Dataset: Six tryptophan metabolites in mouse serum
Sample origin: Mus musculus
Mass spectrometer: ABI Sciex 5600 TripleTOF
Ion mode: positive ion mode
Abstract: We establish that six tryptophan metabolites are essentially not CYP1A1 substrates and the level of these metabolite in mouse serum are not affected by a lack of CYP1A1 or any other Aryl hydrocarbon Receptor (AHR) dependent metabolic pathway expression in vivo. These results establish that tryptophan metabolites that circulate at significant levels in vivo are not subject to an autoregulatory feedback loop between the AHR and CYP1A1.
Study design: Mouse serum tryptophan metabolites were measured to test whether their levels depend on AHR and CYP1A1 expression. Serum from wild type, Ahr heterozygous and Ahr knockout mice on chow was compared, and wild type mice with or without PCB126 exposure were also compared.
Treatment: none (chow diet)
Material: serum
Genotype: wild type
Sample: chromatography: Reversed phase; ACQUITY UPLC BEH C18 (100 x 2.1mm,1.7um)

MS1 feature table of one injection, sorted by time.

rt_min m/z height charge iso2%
18.26 880.4768 9.0e2 - -
18.26 763.6053 8.5e2 - -
18.26 799.5193 7.2e2 - -
18.26 816.6921 5.3e2 - -
18.30 769.5791 1.0e3 - -
18.30 496.4173 8.2e2 - -
18.30 927.7154 5.8e2 - -
18.30 98.9599 4.2e2 - -
18.35 930.4861 9.0e2 - -
18.35 871.5321 6.1e2 - -
18.35 850.5609 5.0e2 - -
18.35 892.8711 4.8e2 - -
18.35 309.1327 4.6e2 - -
18.39 817.5577 1.3e3 - -
18.39 881.4778 9.9e2 - -
18.39 772.5600 8.6e2 - -
18.39 822.6006 7.4e2 - -
18.39 864.5911 7.1e2 - -
18.39 842.3876 6.2e2 - -
18.39 773.6083 5.0e2 - -
18.39 399.3096 5.0e2 - -
18.43 678.4634 1.0e3 - -
18.43 874.5728 9.9e2 - -
18.43 866.5773 9.0e2 - -
18.43 870.5964 8.5e2 - -
18.43 391.2806 8.1e2 - -
18.43 763.5683 7.5e2 - -
18.48 768.5447 1.1e3 - -
18.48 811.5230 1.1e3 - -
18.48 757.1675 7.9e2 - -
18.48 420.7483 5.8e2 - -
18.48 540.4416 3.2e2 - -
18.52 643.2798 9.0e2 - -
18.52 844.5095 7.1e2 - -
18.52 876.5981 4.9e2 - -
18.52 385.3378 3.1e2 - -
18.56 896.5529 1.2e3 - -
18.56 812.5373 1.0e3 - -
18.56 794.0545 8.1e2 - -
18.56 805.0401 5.8e2 - -
18.56 213.1087 4.7e2 - -
18.56 69.9923 4.1e2 - -
18.61 741.5247 1.3e3 - -
18.61 798.5237 1.2e3 - -
18.61 839.6376 1.1e3 - -
18.61 812.5930 8.8e2 - -
18.61 353.1536 5.0e2 - -
18.65 413.3192 1.0e3 - -
18.65 195.0994 3.4e2 - -
18.69 891.8125 1.3e3 - -
18.69 857.5707 1.2e3 - -
18.69 419.7454 7.3e2 - -
18.69 752.5445 6.2e2 - -
18.69 430.7484 6.2e2 - -
18.74 786.5213 1.3e3 2 -
18.74 398.8404 1.2e3 - -
18.74 409.2445 1.1e3 - -
18.74 824.5748 1.1e3 - -
18.74 791.6140 1.1e3 - -
18.74 406.7461 1.0e3 - -
18.74 385.1657 1.0e3 - -
18.74 432.7502 1.0e3 - -
18.74 319.1590 9.7e2 - -
18.74 864.5735 9.1e2 - -
18.74 840.5872 8.9e2 - -
18.74 390.7703 7.5e2 - -
18.74 775.5566 6.8e2 - -
18.74 892.8746 6.3e2 - -
18.74 502.3256 5.5e2 - -
18.74 441.2050 5.0e2 - -
18.78 880.4629 1.4e3 - -
18.78 815.8068 1.3e3 1 -
18.78 822.5702 1.1e3 - -
18.78 432.7457 9.5e2 2 -
18.78 423.7634 9.3e2 - -
18.78 476.3108 9.1e2 - -
18.78 792.7043 7.8e2 - -
18.78 762.5162 7.7e2 - -
18.78 898.5610 7.3e2 - -
18.78 686.4386 6.0e2 - -
18.78 771.5726 4.6e2 - -
18.82 821.5879 1.3e3 - -
18.82 504.3401 1.1e3 - -
18.82 810.5191 1.1e3 2 -
18.82 807.6637 8.6e2 - -
18.82 599.4997 8.6e2 - -
18.82 184.0724 7.4e2 - -
18.82 840.5027 7.3e2 - -
18.82 775.5712 7.0e2 - -
18.86 802.5467 1.3e3 - -
18.86 816.6289 1.2e3 - -
18.86 398.3368 1.2e3 - -
18.86 848.5396 1.1e3 - -
18.86 804.9935 9.9e2 - -
18.86 198.1264 3.6e2 - -
18.91 408.7464 1.3e3 - -
18.91 479.3323 1.3e3 - -
18.91 835.5260 1.3e3 - -
18.91 791.6247 1.1e3 - -
18.91 731.5406 1.1e3 - -
